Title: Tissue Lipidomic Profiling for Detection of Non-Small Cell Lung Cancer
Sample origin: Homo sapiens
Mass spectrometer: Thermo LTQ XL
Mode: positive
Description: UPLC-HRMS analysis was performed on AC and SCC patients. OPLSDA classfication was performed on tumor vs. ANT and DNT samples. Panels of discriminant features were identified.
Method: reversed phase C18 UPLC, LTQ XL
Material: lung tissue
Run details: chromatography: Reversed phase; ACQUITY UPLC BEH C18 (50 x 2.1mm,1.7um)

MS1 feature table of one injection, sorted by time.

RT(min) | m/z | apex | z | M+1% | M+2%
8.15 | 813.5439 | 3.4e4 | - | - | -
8.17 | 690.5065 | 1.4e5 | 1 | 36 | -
8.17 | 840.5733 | 1.1e5 | - | - | -
8.17 | 718.5386 | 3.3e4 | - | - | -
8.17 | 1488.1605 | 2.3e4 | - | - | -
8.18 | 794.5934 | 1.5e5 | - | - | -
8.18 | 768.5893 | 5.0e4 | - | - | -
8.18 | 756.5927 | 2.6e4 | - | - | -
8.18 | 736.5282 | 2.5e4 | - | - | -
8.20 | 1490.1669 | 1.2e5 | 1 | 49 | -
8.20 | 758.4956 | 6.2e4 | - | - | -
8.20 | 741.5493 | 3.8e4 | - | - | -
8.20 | 744.5532 | 3.7e4 | - | - | -
8.20 | 1472.0648 | 3.3e4 | 1 | 110 | -
8.20 | 599.4802 | 2.8e4 | - | - | -
8.21 | 1445.1053 | 1.2e5 | 1 | 74 | 53
8.21 | 828.5579 | 1.0e5 | 1 | 50 | 27
8.21 | 842.6250 | 3.8e4 | 1 | 45 | -
8.21 | 822.5990 | 2.6e4 | - | - | -
8.23 | 1464.1551 | 1.4e5 | 1 | 48 | 20
8.23 | 842.5897 | 2.9e4 | - | - | -
8.24 | 794.6080 | 7.4e4 | - | - | -
8.24 | 705.5277 | 5.9e4 | - | - | -
8.24 | 811.6282 | 5.1e4 | 1 | 66 | -
8.24 | 705.6570 | 4.7e4 | - | - | -
8.24 | 1410.1725 | 4.0e4 | 1 | 110 | 54
8.24 | 810.5218 | 4.0e4 | - | - | -
8.24 | 810.6726 | 3.7e4 | - | - | -
8.24 | 810.6885 | 3.3e4 | - | - | -
8.24 | 748.5866 | 3.1e4 | - | - | -
8.24 | 625.4950 | 2.4e4 | - | - | -
8.25 | 1489.1668 | 1.4e5 | - | - | -
8.25 | 632.5237 | 6.5e4 | 1 | 33 | -
8.25 | 202.6525 | 2.6e4 | - | - | -
8.25 | 745.5588 | 2.3e4 | - | - | -
8.27 | 524.5026 | 1.8e5 | 1 | 33 | 9
8.27 | 860.6148 | 1.7e5 | 1 | 64 | 17
8.27 | 1463.1518 | 1.5e5 | - | - | -
8.27 | 1471.1211 | 1.5e5 | 1 | 117 | 56
8.27 | 781.6211 | 7.1e4 | 1 | 46 | -
8.27 | 887.5627 | 4.5e4 | - | - | -
8.28 | 807.6364 | 3.9e4 | 1 | 69 | -
8.28 | 176.3999 | 3.5e4 | - | - | -
8.28 | 808.5586 | 3.4e4 | - | - | -
8.28 | 762.5997 | 2.7e4 | 1 | 58 | -
8.30 | 705.6211 | 1.2e5 | 1 | 57 | -
8.30 | 705.5399 | 6.2e4 | - | - | -
8.30 | 705.6311 | 6.0e4 | 1 | 36 | -
8.30 | 930.6042 | 4.6e4 | 1 | 63 | -
8.30 | 682.5404 | 4.5e4 | - | - | -
8.30 | 811.6424 | 4.5e4 | - | - | -
8.30 | 759.5402 | 3.6e4 | - | - | -
8.30 | 810.5305 | 3.4e4 | - | - | -
8.30 | 770.5695 | 2.9e4 | - | - | -
8.31 | 705.5613 | 1.3e5 | - | - | -
8.31 | 197.1964 | 8.3e4 | - | - | -
8.31 | 810.6467 | 5.7e4 | 1 | 33 | -
8.31 | 705.5482 | 5.4e4 | - | - | -
8.31 | 705.5055 | 3.1e4 | - | - | -
8.31 | 627.5332 | 2.4e4 | - | - | -
8.33 | 810.5581 | 6.6e4 | - | - | -
8.33 | 904.6313 | 3.5e4 | - | - | -
8.34 | 1471.1594 | 1.2e5 | 1 | 95 | 53
8.34 | 766.6276 | 8.9e4 | - | - | -
8.36 | 100.6232 | 1.8e5 | - | - | -
8.36 | 844.6198 | 6.7e4 | 1 | 50 | -
8.36 | 824.6150 | 4.7e4 | 1 | 45 | -
8.36 | 692.5492 | 2.4e4 | - | - | -
8.36 | 908.6019 | 2.2e4 | - | - | -
8.37 | 766.5303 | 1.3e5 | - | - | -
8.37 | 766.5132 | 8.7e4 | 1 | 61 | -
8.37 | 1498.1196 | 6.4e4 | - | - | -
8.37 | 766.6873 | 4.0e4 | 1 | 51 | -
8.37 | 614.1754 | 4.0e4 | - | - | -
8.37 | 766.4295 | 3.6e4 | - | - | -
8.37 | 1456.1139 | 3.2e4 | - | - | -
8.37 | 766.4466 | 3.2e4 | - | - | -
8.37 | 808.5491 | 3.1e4 | - | - | -
8.39 | 766.4645 | 3.9e4 | - | - | -
8.39 | 1453.1102 | 3.7e4 | 1 | 75 | -
8.40 | 907.5985 | 1.2e5 | - | - | -
8.40 | 904.5508 | 3.5e4 | - | - | -
8.40 | 966.3782 | 2.9e4 | - | - | -
8.40 | 788.5548 | 2.2e4 | - | - | -
8.41 | 766.6164 | 1.6e5 | 1 | 34 | 13
8.41 | 766.6767 | 5.9e4 | - | - | -
8.41 | 1499.1240 | 5.0e4 | - | - | -
8.41 | 768.5571 | 4.9e4 | - | - | -
8.43 | 767.5367 | 1.2e5 | - | - | -
8.43 | 197.2034 | 7.9e4 | - | - | -
8.43 | 888.5661 | 3.4e4 | - | - | -
8.43 | 191.8966 | 2.7e4 | - | - | -
8.44 | 770.5845 | 7.4e4 | - | - | -
8.44 | 191.6458 | 5.7e4 | - | - | -
8.44 | 808.6101 | 4.4e4 | - | - | -
8.44 | 612.1938 | 3.9e4 | - | - | -
8.44 | 172.2416 | 3.1e4 | - | - | -
8.44 | 740.5623 | 2.5e4 | - | - | -
8.44 | 905.5659 | 2.4e4 | - | - | -
8.47 | 766.6366 | 1.2e5 | 1 | 30 | -
